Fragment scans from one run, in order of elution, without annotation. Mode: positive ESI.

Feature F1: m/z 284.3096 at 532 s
[111.0674]=66; [122.1256]=51; [130.9975]=52; [161.9724]=48; [186.9946]=49; [217.2142]=70; [251.2049]=55; [257.2437]=47; [268.2831]=51; [282.2711]=100

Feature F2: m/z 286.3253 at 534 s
[94.1008]=8; [98.9814]=9; [106.0966]=10; [142.0149]=12; [153.8127]=12; [199.0237]=10; [203.1781]=10; [256.1785]=10; [256.2040]=10; [284.2958]=100

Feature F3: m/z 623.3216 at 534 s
[450.2384]=16; [463.2117]=17; [477.2318]=26; [478.2291]=17; [485.2229]=13; [534.2595]=12; [550.2590]=100; [551.2607]=28; [595.2538]=12; [621.2746]=12

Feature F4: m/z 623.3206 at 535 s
[226.9484]=37; [435.2191]=24; [477.2253]=29; [478.2370]=19; [491.2519]=20; [535.2413]=31; [550.2566]=100; [551.2663]=59; [579.3032]=21; [595.2355]=22

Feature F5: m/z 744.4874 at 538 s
[202.1165]=73; [219.0993]=58; [283.1689]=50; [287.1540]=77; [301.1747]=78; [368.2138]=55; [382.3008]=75; [398.2178]=64; [464.1998]=65; [709.3843]=100

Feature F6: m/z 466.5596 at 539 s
[135.0531]=58; [170.9273]=58; [242.2811]=100; [246.9668]=55; [341.1696]=67; [387.2417]=59; [398.2657]=61; [404.1977]=59; [430.2861]=69; [455.0693]=59

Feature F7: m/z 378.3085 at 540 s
[132.0059]=62; [220.1537]=99; [241.1681]=65; [280.2128]=59; [295.1886]=100; [313.2017]=60; [319.2025]=62; [332.3748]=71; [337.1816]=65; [342.0193]=74

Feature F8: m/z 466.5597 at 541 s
[97.9286]=100; [226.9477]=89; [242.2774]=88; [271.3128]=95; [314.8863]=95; [327.9342]=75; [353.3038]=80; [373.3324]=96; [411.1983]=77; [426.9242]=86

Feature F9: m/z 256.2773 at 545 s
[103.0377]=74; [120.9910]=74; [151.0459]=74; [176.8272]=71; [195.9164]=74; [201.9176]=74; [209.1476]=77; [224.1291]=77; [238.2490]=100; [253.9185]=77

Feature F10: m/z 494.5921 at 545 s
[147.0972]=64; [158.9660]=87; [223.0756]=83; [226.9553]=88; [288.9223]=100; [352.0339]=72; [354.2930]=67; [382.2793]=61; [385.2371]=80; [481.9402]=67

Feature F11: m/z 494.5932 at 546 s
[109.1003]=49; [211.0893]=48; [226.9499]=57; [243.2906]=47; [288.9223]=47; [344.3394]=55; [355.9960]=62; [381.2946]=100; [455.3084]=52; [492.5489]=57

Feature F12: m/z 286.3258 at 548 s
[94.9792]=43; [155.0145]=47; [207.0974]=43; [215.0136]=47; [229.2199]=45; [244.1541]=46; [245.1970]=44; [247.1205]=49; [247.2425]=48; [284.2881]=100

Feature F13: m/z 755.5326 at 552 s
[185.0428]=19; [453.2051]=29; [469.2786]=37; [681.4164]=86; [682.4183]=19; [709.3904]=27; [710.3851]=37; [711.3775]=100; [712.3881]=58; [752.4764]=17

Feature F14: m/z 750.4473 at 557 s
[176.0575]=7; [597.8111]=7; [695.3568]=9; [709.3782]=100; [710.3829]=48; [710.4799]=9; [710.6293]=7; [711.3764]=44; [712.3791]=39; [748.4296]=11

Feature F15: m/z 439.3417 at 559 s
[172.0690]=100; [213.1294]=47; [226.9413]=47; [279.9465]=46; [341.2353]=53; [343.9250]=53; [345.1145]=57; [418.2751]=56; [424.0586]=53; [424.2245]=53

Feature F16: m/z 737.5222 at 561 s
[161.0952]=47; [185.1405]=52; [288.2770]=49; [309.2375]=47; [379.3301]=73; [385.2484]=66; [469.2785]=100; [470.2767]=50; [509.2742]=96; [735.5740]=66

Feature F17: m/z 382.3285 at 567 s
[135.1180]=85; [161.1264]=100; [166.9927]=74; [261.1265]=71; [269.8593]=69; [274.9772]=69; [290.7278]=72; [309.8529]=81; [349.2607]=88; [363.3518]=71

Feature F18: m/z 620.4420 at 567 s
[220.1746]=58; [261.1841]=53; [313.1724]=51; [499.9174]=51; [507.3048]=53; [514.3942]=53; [522.6969]=79; [617.4166]=100; [617.8652]=51; [618.4639]=72

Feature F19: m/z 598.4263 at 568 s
[133.0808]=65; [194.1958]=59; [221.1268]=64; [226.9465]=100; [247.0487]=53; [320.3065]=54; [387.8891]=75; [516.3015]=61; [517.4236]=57; [525.3309]=61

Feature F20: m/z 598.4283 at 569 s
[198.9872]=56; [254.2898]=66; [430.9358]=54; [466.7781]=72; [475.3047]=63; [589.4190]=67; [595.3375]=74; [595.9083]=100; [596.4177]=81; [596.5436]=61

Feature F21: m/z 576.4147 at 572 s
[144.0815]=76; [177.0819]=71; [230.1256]=66; [289.1701]=67; [335.7414]=67; [396.7916]=73; [413.4270]=77; [440.7801]=84; [574.3888]=100; [574.4360]=77

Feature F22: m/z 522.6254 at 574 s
[104.0584]=53; [105.0699]=68; [186.1137]=43; [255.1861]=45; [270.3141]=100; [429.9405]=52; [458.0345]=46; [472.9384]=45; [511.3255]=46; [520.5797]=83

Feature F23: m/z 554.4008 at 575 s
[47.9491]=66; [185.0694]=54; [202.0756]=51; [329.1928]=50; [364.2208]=50; [424.7391]=56; [511.1984]=54; [533.3109]=50; [551.6361]=90; [552.3752]=100

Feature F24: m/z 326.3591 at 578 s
[87.1169]=31; [104.9352]=30; [141.1834]=30; [172.1688]=28; [180.9074]=32; [256.2626]=100; [257.2639]=73; [258.2729]=30; [286.2960]=30; [288.1512]=32

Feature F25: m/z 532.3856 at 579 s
[233.1235]=78; [255.9235]=93; [261.1267]=72; [331.2480]=71; [482.8361]=76; [497.8331]=87; [527.9478]=76; [529.3508]=84; [530.3642]=100; [530.8740]=74

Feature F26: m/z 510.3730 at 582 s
[226.9497]=13; [232.1281]=7; [254.2994]=7; [256.2635]=12; [329.2374]=8; [444.7996]=7; [481.3465]=8; [499.8571]=7; [507.4583]=10; [508.5836]=100

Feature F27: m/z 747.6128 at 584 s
[366.4209]=4; [633.4464]=5; [676.4726]=5; [693.3545]=8; [694.3661]=8; [709.3785]=100; [710.3835]=40; [711.3773]=28; [712.3574]=7; [745.5375]=5

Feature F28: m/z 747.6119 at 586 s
[226.9465]=10; [245.1658]=6; [459.3811]=6; [635.4261]=7; [636.4512]=7; [693.3505]=13; [709.3795]=100; [710.3843]=43; [711.3787]=35; [745.4677]=6

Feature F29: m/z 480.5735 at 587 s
[166.1732]=85; [217.0464]=78; [226.9473]=90; [227.1962]=74; [244.1693]=76; [367.3112]=90; [406.7468]=78; [441.3407]=100; [453.7670]=74; [478.2849]=83

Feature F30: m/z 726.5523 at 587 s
[158.9668]=49; [209.1126]=56; [223.0573]=57; [317.8990]=51; [432.1751]=57; [495.3930]=52; [550.4759]=100; [551.4844]=99; [552.4789]=53; [684.1843]=57

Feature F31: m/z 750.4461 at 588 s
[453.3324]=12; [511.2851]=5; [693.3339]=6; [709.2831]=6; [709.3793]=100; [710.3808]=46; [711.3806]=47; [712.3861]=21; [713.3857]=7; [748.4886]=5

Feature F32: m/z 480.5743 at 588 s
[141.0583]=33; [164.0458]=31; [201.1463]=33; [226.9474]=31; [395.0520]=31; [441.3324]=100; [442.3338]=54; [455.7203]=32; [477.3245]=27; [478.5345]=43

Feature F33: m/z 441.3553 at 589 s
[158.9746]=89; [278.2879]=73; [300.2595]=73; [306.8900]=87; [362.8859]=83; [373.2139]=75; [373.3062]=94; [401.2472]=85; [411.7765]=85; [438.5087]=100

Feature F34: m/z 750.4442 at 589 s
[441.3367]=4; [446.9893]=4; [693.3341]=5; [694.3683]=5; [709.3781]=100; [710.3811]=36; [711.3826]=47; [712.3853]=20; [713.3896]=6; [747.5644]=6

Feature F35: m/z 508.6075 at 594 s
[155.9928]=66; [188.9650]=64; [218.9044]=72; [242.2769]=66; [256.2743]=63; [284.2863]=78; [306.9019]=100; [333.2295]=66; [441.3448]=91; [450.5102]=67

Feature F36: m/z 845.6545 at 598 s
[226.9527]=62; [279.0906]=35; [313.2856]=38; [466.5364]=31; [587.4597]=46; [664.4573]=36; [673.4805]=37; [813.4831]=100; [814.4820]=32; [815.5013]=47

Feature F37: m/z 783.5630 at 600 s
[185.0446]=44; [257.1737]=44; [392.2885]=51; [413.2175]=100; [414.2233]=39; [497.3012]=90; [569.3358]=89; [570.3304]=41; [611.3832]=53; [625.3913]=52

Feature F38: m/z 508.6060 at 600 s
[284.2967]=23; [360.8156]=24; [378.2877]=25; [413.2656]=100; [414.2749]=32; [442.3329]=25; [459.7577]=24; [459.8345]=25; [479.3145]=25; [504.8976]=23

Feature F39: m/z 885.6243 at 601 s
[301.1396]=3; [413.2643]=31; [414.2676]=11; [494.5647]=42; [495.2992]=100; [495.5682]=17; [496.3040]=40; [496.5695]=5; [497.3082]=5; [498.9006]=3

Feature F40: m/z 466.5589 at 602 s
[136.8566]=70; [243.2838]=70; [284.9948]=78; [300.3011]=81; [343.6639]=70; [360.8719]=87; [381.1728]=76; [430.2710]=95; [463.8717]=100; [464.2747]=87

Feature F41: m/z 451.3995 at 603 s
[189.0168]=5; [199.0237]=5; [244.8516]=4; [281.1073]=6; [392.2684]=6; [392.9190]=4; [412.8275]=4; [413.2666]=100; [414.2688]=9; [448.8173]=5

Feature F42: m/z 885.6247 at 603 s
[226.9448]=8; [413.2658]=22; [414.2707]=7; [494.5633]=100; [495.2993]=55; [495.5685]=37; [495.9704]=7; [496.3002]=23; [496.5717]=17; [497.3053]=11

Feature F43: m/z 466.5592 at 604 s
[184.8887]=42; [189.0470]=39; [214.2542]=46; [242.2805]=100; [243.1325]=36; [243.2908]=38; [321.3157]=36; [428.3825]=46; [442.0673]=37; [443.2523]=41

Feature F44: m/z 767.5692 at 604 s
[158.9623]=45; [288.9227]=28; [313.2766]=29; [472.3419]=27; [497.3115]=27; [511.2882]=100; [512.2983]=47; [634.7164]=28; [645.0067]=30; [765.4960]=35

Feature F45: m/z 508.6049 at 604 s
[256.2672]=100; [256.3106]=84; [270.3115]=69; [350.6840]=65; [359.2746]=66; [371.1611]=65; [413.0623]=61; [413.2642]=90; [474.2991]=58; [505.3089]=67

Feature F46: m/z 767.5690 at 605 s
[138.0700]=46; [226.9412]=59; [279.0887]=40; [293.2042]=40; [429.2448]=44; [430.9113]=65; [497.3277]=100; [511.2910]=88; [513.3080]=49; [763.5197]=42

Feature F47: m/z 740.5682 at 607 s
[226.9524]=9; [327.2476]=7; [551.9456]=7; [564.4962]=100; [565.5032]=55; [566.5108]=15; [606.5093]=14; [648.5195]=8; [737.4704]=10; [738.6369]=8

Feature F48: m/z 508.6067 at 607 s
[162.9037]=28; [177.9702]=28; [179.0631]=45; [256.2620]=56; [285.2339]=28; [306.9252]=31; [413.2717]=100; [441.7039]=33; [455.8148]=30; [506.5729]=44

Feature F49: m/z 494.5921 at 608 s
[147.1148]=55; [149.0499]=63; [158.9617]=64; [211.1219]=62; [242.2895]=82; [267.1736]=56; [270.3165]=100; [288.9193]=63; [414.2713]=64; [492.5468]=98

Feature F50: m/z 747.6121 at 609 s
[226.9526]=8; [413.2659]=14; [565.4807]=8; [693.3521]=11; [709.3829]=100; [709.5076]=14; [710.3893]=42; [711.3800]=54; [712.3719]=6; [745.5439]=6

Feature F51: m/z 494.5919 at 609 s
[226.9512]=57; [242.2829]=28; [270.3128]=28; [271.3170]=26; [362.9290]=45; [413.2643]=36; [455.3376]=28; [490.4149]=27; [491.3850]=36; [492.5440]=100

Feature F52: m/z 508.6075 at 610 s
[163.1195]=38; [192.8837]=38; [257.2630]=44; [288.9261]=40; [413.2688]=100; [427.2670]=36; [463.8121]=37; [489.8020]=36; [491.8705]=46; [506.5656]=69

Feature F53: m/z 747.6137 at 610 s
[388.8507]=7; [413.2637]=10; [635.4530]=7; [693.3499]=7; [709.3768]=100; [710.3829]=49; [711.3787]=38; [744.4950]=7; [744.5438]=7; [745.5720]=7

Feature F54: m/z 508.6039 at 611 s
[158.9670]=64; [257.2688]=88; [270.3115]=100; [298.0012]=62; [306.8960]=94; [399.8209]=73; [413.2663]=71; [464.8060]=63; [471.7985]=81; [505.3051]=75

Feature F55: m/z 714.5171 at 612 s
[238.2503]=13; [256.2671]=35; [272.1256]=19; [286.2771]=14; [398.2247]=16; [506.4951]=19; [524.5034]=69; [525.5018]=14; [542.5092]=100; [543.5204]=20

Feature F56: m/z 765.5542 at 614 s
[118.9703]=25; [133.0994]=29; [184.8860]=25; [226.9540]=66; [362.9318]=54; [497.3104]=55; [509.2697]=48; [511.2856]=43; [762.5129]=56; [763.5169]=100

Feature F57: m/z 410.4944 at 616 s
[87.9813]=59; [142.1315]=62; [181.0393]=75; [199.1477]=59; [265.8248]=69; [294.6856]=71; [296.3416]=59; [301.1444]=100; [347.7388]=63; [353.3655]=62

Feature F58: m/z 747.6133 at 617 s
[226.9528]=14; [251.2010]=7; [413.2682]=8; [522.5856]=7; [635.4625]=8; [693.3559]=13; [709.3812]=100; [710.3832]=42; [711.3808]=31; [712.3880]=11

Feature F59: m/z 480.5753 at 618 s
[132.0773]=33; [228.2692]=31; [310.3445]=32; [404.1593]=36; [414.2689]=41; [420.8815]=34; [441.3069]=100; [447.0779]=41; [448.1306]=39; [478.5360]=36

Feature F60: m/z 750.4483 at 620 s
[226.9508]=7; [522.5912]=7; [655.3087]=7; [693.3499]=10; [709.3797]=100; [710.3836]=44; [711.3792]=49; [712.3854]=27; [713.3996]=7; [747.5739]=10

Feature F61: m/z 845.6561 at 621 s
[226.9524]=100; [233.0804]=69; [279.0875]=53; [413.2652]=65; [441.3057]=40; [743.3867]=40; [785.5729]=40; [785.5850]=37; [786.6022]=46; [842.6385]=75

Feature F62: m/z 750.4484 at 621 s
[226.9518]=7; [243.9461]=9; [578.4996]=7; [581.1326]=7; [693.3516]=13; [709.3805]=100; [710.3840]=62; [711.3833]=90; [712.3871]=40; [747.5632]=7

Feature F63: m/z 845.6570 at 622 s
[158.9643]=45; [207.0981]=40; [226.9508]=93; [235.0925]=43; [279.0812]=61; [297.1012]=78; [673.4576]=65; [733.4824]=41; [842.6555]=100; [843.6439]=68

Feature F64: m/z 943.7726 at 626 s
[226.9511]=42; [336.9272]=8; [362.9181]=10; [522.5973]=100; [523.5972]=36; [524.6006]=20; [719.4679]=10; [876.6163]=10; [880.6368]=8; [940.6793]=20

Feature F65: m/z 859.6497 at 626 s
[207.1122]=13; [226.9494]=23; [282.9056]=11; [439.2837]=12; [441.2937]=100; [442.2980]=46; [442.8712]=11; [466.5448]=18; [522.5916]=29; [523.6010]=17

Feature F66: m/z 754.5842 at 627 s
[226.9499]=14; [578.5139]=47; [579.5134]=34; [709.3770]=37; [710.3827]=46; [711.3806]=100; [712.3829]=38; [713.3881]=16; [751.5792]=22; [752.5708]=15

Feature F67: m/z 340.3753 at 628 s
[88.0763]=70; [121.1027]=98; [156.8936]=82; [184.8884]=100; [321.2367]=100; [338.3528]=78

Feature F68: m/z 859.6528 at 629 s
[158.9630]=9; [226.9470]=18; [315.1479]=14; [439.2816]=8; [441.2982]=100; [442.2997]=31; [443.3031]=8; [466.5439]=8; [522.5962]=41; [523.5991]=22

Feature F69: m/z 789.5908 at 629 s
[158.9672]=47; [198.9752]=36; [226.9471]=42; [235.0947]=39; [508.5629]=34; [514.8674]=36; [677.4235]=100; [678.4137]=38; [786.5924]=46; [787.5763]=49

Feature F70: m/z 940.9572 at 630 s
[226.9502]=9; [227.9585]=5; [441.2922]=6; [520.5278]=5; [522.5933]=100; [523.5983]=37; [524.6020]=14; [525.6153]=7; [870.1101]=5; [937.6997]=7

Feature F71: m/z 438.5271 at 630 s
[100.0751]=50; [184.8906]=53; [214.0366]=49; [241.0041]=50; [369.4160]=47; [371.1684]=100; [373.9667]=48; [404.2415]=49; [416.8958]=48; [429.7617]=50

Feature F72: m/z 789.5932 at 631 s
[226.9518]=51; [235.0923]=38; [279.0865]=33; [505.2671]=31; [565.3010]=43; [674.4587]=53; [677.4280]=34; [729.5211]=46; [786.5820]=100; [787.5867]=69

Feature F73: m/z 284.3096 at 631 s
[132.9888]=65; [137.0986]=67; [192.8693]=69; [202.0559]=78; [243.0357]=75; [243.8748]=100; [244.8106]=75; [265.1813]=80; [266.2847]=64; [279.9134]=82

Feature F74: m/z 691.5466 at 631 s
[125.9332]=11; [226.9482]=15; [390.2559]=11; [449.2465]=14; [466.2465]=13; [467.3106]=11; [577.3749]=18; [579.3819]=29; [580.3885]=14; [689.4978]=100

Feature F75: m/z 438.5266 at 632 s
[200.0298]=83; [222.1132]=94; [315.1618]=85; [346.7961]=85; [354.1952]=87; [381.3314]=83; [385.6732]=100; [403.7622]=85; [405.2392]=88; [407.0602]=96

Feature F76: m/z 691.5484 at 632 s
[226.9488]=16; [277.1445]=9; [277.1711]=12; [465.2446]=9; [466.2476]=8; [577.3704]=16; [579.3826]=24; [580.3946]=9; [581.3959]=9; [689.4962]=100

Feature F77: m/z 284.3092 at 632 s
[162.0634]=75; [163.1446]=100; [187.1441]=78; [192.8004]=96; [195.1759]=75; [204.9634]=96; [243.1276]=88; [243.8837]=73; [250.0829]=82; [282.0822]=88

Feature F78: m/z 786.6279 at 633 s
[226.9500]=45; [279.0839]=64; [320.8612]=37; [565.3026]=36; [617.3980]=47; [674.4647]=59; [675.4659]=40; [677.4284]=100; [678.4254]=61; [783.5146]=36

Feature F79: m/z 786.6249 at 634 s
[107.0106]=30; [226.9486]=100; [279.0833]=97; [441.2906]=29; [674.4567]=50; [677.4218]=83; [729.5250]=41; [730.5314]=30; [783.5350]=29; [784.5801]=29

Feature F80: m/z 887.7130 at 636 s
[158.9599]=15; [226.9523]=41; [441.2960]=100; [442.2964]=28; [466.5356]=78; [467.5350]=23; [468.5389]=13; [469.3646]=22; [523.6000]=13; [651.3003]=11

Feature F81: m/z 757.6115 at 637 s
[226.9498]=81; [432.2324]=42; [515.3870]=89; [647.4495]=55; [648.4443]=43; [689.5140]=42; [691.5075]=64; [692.5089]=47; [713.3959]=37; [754.5508]=100

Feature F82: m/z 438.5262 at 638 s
[137.0269]=57; [198.1238]=64; [231.2167]=56; [242.2842]=100; [243.2880]=62; [256.0198]=57; [337.3514]=66; [371.1623]=60; [436.3577]=61; [436.4876]=73

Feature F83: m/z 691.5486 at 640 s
[158.9660]=18; [226.9511]=38; [277.1782]=14; [465.2452]=23; [467.2646]=19; [577.3810]=18; [578.3814]=16; [579.3915]=45; [580.3849]=15; [689.5029]=100

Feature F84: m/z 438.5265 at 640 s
[171.0065]=71; [189.0228]=86; [214.2493]=100; [315.1955]=80; [317.0214]=74; [322.8668]=74; [358.2728]=86; [399.1942]=77; [404.7327]=95; [430.2435]=85

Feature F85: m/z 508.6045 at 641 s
[226.9508]=33; [229.2447]=21; [255.2751]=20; [256.2632]=51; [310.0012]=20; [409.4302]=22; [441.2968]=100; [442.2935]=41; [443.3028]=30; [506.5764]=31

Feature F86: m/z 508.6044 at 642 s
[226.9513]=47; [256.2590]=22; [308.8910]=35; [441.2973]=100; [442.2965]=34; [443.8922]=19; [464.3692]=19; [492.5502]=16; [505.5202]=16; [506.5579]=18

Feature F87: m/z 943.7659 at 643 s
[362.9219]=11; [438.5013]=21; [439.5104]=11; [441.2959]=12; [522.5945]=100; [523.5956]=50; [524.6043]=21; [875.5820]=12; [940.6897]=33; [941.6697]=20

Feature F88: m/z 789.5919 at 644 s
[235.0959]=27; [279.0863]=100; [297.0944]=25; [505.2741]=27; [617.4024]=48; [677.4231]=33; [729.5259]=56; [730.5302]=33; [786.5822]=37; [787.5909]=25

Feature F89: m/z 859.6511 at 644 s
[226.9524]=11; [320.8590]=7; [438.5030]=17; [439.5024]=6; [441.2968]=100; [442.3016]=25; [729.5298]=8; [789.5515]=14; [856.1632]=8; [857.6771]=8

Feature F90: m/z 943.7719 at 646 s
[226.9510]=14; [305.1062]=7; [328.1567]=15; [374.1636]=8; [441.3008]=10; [522.5993]=100; [523.5999]=42; [524.6044]=12; [940.6881]=28; [941.6863]=32

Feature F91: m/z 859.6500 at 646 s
[158.9662]=17; [216.9300]=11; [226.9518]=19; [320.8591]=11; [438.5023]=24; [441.2952]=100; [442.3029]=23; [789.5472]=33; [790.5541]=25; [791.5370]=16

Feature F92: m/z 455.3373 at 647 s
[84.9041]=88; [216.9358]=88; [226.2470]=88; [252.8671]=86; [315.1667]=79; [371.1641]=92; [389.8600]=100; [414.2889]=86; [415.2657]=85; [453.2887]=83

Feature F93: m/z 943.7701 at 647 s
[226.9511]=9; [374.1618]=8; [438.4995]=14; [441.2974]=9; [508.5746]=8; [522.5934]=100; [523.5928]=23; [880.6525]=12; [940.6849]=52; [941.6947]=20

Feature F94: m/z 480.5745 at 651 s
[158.9604]=17; [167.1059]=15; [178.9984]=17; [237.2384]=17; [411.1108]=18; [441.2962]=100; [442.3015]=43; [472.9377]=18; [478.3199]=16; [478.4594]=20

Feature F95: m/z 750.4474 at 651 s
[226.9517]=9; [455.3245]=9; [634.4459]=8; [709.3788]=100; [710.3785]=63; [711.3779]=69; [712.3807]=23; [746.8384]=8; [747.5707]=29; [748.5751]=21

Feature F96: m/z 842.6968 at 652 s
[226.9520]=63; [279.0851]=100; [297.0913]=31; [561.3360]=19; [673.4641]=35; [730.5169]=24; [733.4835]=43; [734.4863]=20; [785.5865]=32; [786.5927]=31

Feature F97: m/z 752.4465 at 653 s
[226.9489]=24; [495.5697]=7; [693.3425]=9; [695.3487]=11; [709.3781]=100; [710.3805]=36; [711.3764]=47; [712.3754]=26; [749.5736]=9; [750.5751]=10

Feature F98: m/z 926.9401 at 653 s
[226.9510]=13; [323.1130]=18; [494.5611]=100; [495.5680]=27; [496.5690]=6; [498.1116]=6; [605.1078]=6; [790.5527]=7; [795.8065]=6; [923.6794]=7

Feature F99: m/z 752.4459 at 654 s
[226.9524]=24; [693.3535]=16; [694.3480]=28; [709.3786]=100; [710.3781]=45; [711.3782]=76; [712.3812]=43; [713.3951]=15; [748.5724]=11; [749.5772]=10

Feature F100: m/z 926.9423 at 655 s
[226.9515]=27; [287.0939]=11; [305.1008]=10; [323.1121]=15; [494.5633]=100; [495.5664]=41; [575.4382]=12; [789.5436]=15; [790.5480]=12; [924.6724]=10

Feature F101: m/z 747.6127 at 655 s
[226.9491]=13; [521.3014]=22; [633.4276]=28; [635.4506]=16; [693.3513]=23; [695.3549]=13; [709.3748]=100; [710.3821]=77; [711.3755]=51; [745.5560]=62

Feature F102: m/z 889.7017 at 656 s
[158.9673]=13; [455.3120]=100; [456.3109]=51; [457.3163]=12; [559.2277]=13; [591.2559]=16; [609.2606]=15; [885.6300]=14; [886.6212]=12; [887.6552]=53

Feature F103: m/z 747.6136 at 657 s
[226.9534]=11; [252.8720]=12; [503.3012]=15; [633.4319]=21; [635.4534]=17; [709.3798]=100; [710.3812]=39; [711.3807]=31; [712.3868]=15; [745.5632]=37

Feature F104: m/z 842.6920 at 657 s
[189.0891]=25; [226.9516]=43; [279.0824]=100; [297.0970]=46; [561.3386]=30; [674.4635]=30; [733.4859]=33; [734.4949]=24; [785.5900]=81; [840.6336]=28

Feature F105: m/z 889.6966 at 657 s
[226.9516]=17; [455.3101]=100; [456.3140]=31; [457.3213]=14; [591.2540]=26; [592.2634]=13; [885.6321]=12; [886.6180]=15; [887.5524]=12; [887.6561]=46

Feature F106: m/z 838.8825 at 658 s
[158.9643]=24; [226.9494]=100; [279.0891]=22; [297.0966]=22; [362.9261]=21; [430.9150]=35; [566.8920]=40; [634.8753]=14; [730.5168]=15; [837.1849]=15

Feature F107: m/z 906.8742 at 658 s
[226.9511]=100; [362.9216]=17; [566.8911]=19; [634.8614]=26; [702.8608]=18; [770.8494]=27; [903.5278]=19; [903.5921]=28; [903.6129]=22; [904.6962]=17

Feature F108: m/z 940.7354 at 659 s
[227.0049]=72; [374.2514]=66; [431.0089]=54; [494.6873]=43; [509.7082]=66; [522.7271]=100; [567.0157]=58; [771.0462]=47; [876.8278]=77; [882.8852]=57

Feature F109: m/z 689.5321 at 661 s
[393.3343]=17; [465.3559]=38; [466.3651]=25; [533.5167]=17; [577.5103]=100; [578.5136]=37; [579.5233]=41; [686.6096]=28; [687.6141]=16; [687.6647]=18

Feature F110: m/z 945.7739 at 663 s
[158.9575]=23; [226.9483]=35; [430.9145]=25; [438.5030]=19; [494.5615]=15; [495.5728]=16; [831.6061]=19; [941.6852]=54; [942.6955]=42; [943.7217]=100

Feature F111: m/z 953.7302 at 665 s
[226.9489]=25; [443.2367]=24; [461.2233]=23; [516.3381]=15; [522.5975]=100; [523.6002]=40; [616.2353]=18; [789.5529]=22; [845.5680]=15; [885.6324]=19

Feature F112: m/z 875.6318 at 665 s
[226.9486]=30; [277.1034]=29; [287.0892]=39; [306.1060]=29; [323.1115]=100; [324.1134]=41; [379.1737]=27; [871.5772]=27; [872.6174]=35; [873.6213]=67

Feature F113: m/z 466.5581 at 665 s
[190.1538]=42; [226.9612]=100; [241.2706]=48; [242.2822]=75; [245.1911]=58; [268.2991]=49; [329.1685]=41; [378.4108]=42; [422.3478]=43; [464.5231]=47

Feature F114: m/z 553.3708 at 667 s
[386.1735]=4; [441.2129]=15; [456.3059]=4; [497.2772]=100; [498.2822]=34; [499.2833]=7; [515.2836]=6; [550.6235]=8; [551.5829]=4; [551.6306]=7

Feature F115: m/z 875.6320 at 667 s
[226.9516]=39; [259.0959]=35; [287.0893]=46; [295.1100]=42; [305.0994]=90; [323.1131]=78; [704.4368]=32; [815.5652]=35; [872.6160]=43; [873.6321]=100

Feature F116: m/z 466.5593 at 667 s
[156.0071]=59; [158.9584]=86; [229.9645]=70; [242.2875]=100; [252.8504]=56; [346.1951]=56; [419.4401]=65; [449.3729]=56; [463.2707]=74; [464.5173]=60

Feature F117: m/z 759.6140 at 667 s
[226.9517]=68; [352.7971]=83; [515.3740]=67; [523.6027]=87; [535.3141]=63; [647.4454]=100; [648.4452]=76; [690.5050]=63; [756.5279]=78; [757.5643]=99

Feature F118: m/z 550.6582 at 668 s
[385.1530]=4; [441.2113]=6; [497.2784]=100; [498.2811]=17; [499.2839]=5; [508.5424]=4; [529.0178]=4; [539.3122]=4; [547.3518]=5; [548.8195]=4

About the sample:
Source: Cyanobacteria
MS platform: maXis
Preparation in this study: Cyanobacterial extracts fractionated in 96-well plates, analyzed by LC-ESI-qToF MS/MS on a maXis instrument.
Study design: A library of chromatographic fractions from cyanobacteria collections was profiled by LC-MS/MS for molecular networking and natural product discovery. Runs are plate-well fractions plus DMSO and solvent blanks; no treatment comparison is designed.
Method: LC-ESI-qToF MS/MS, maXis
Dataset: Cyanobacteria
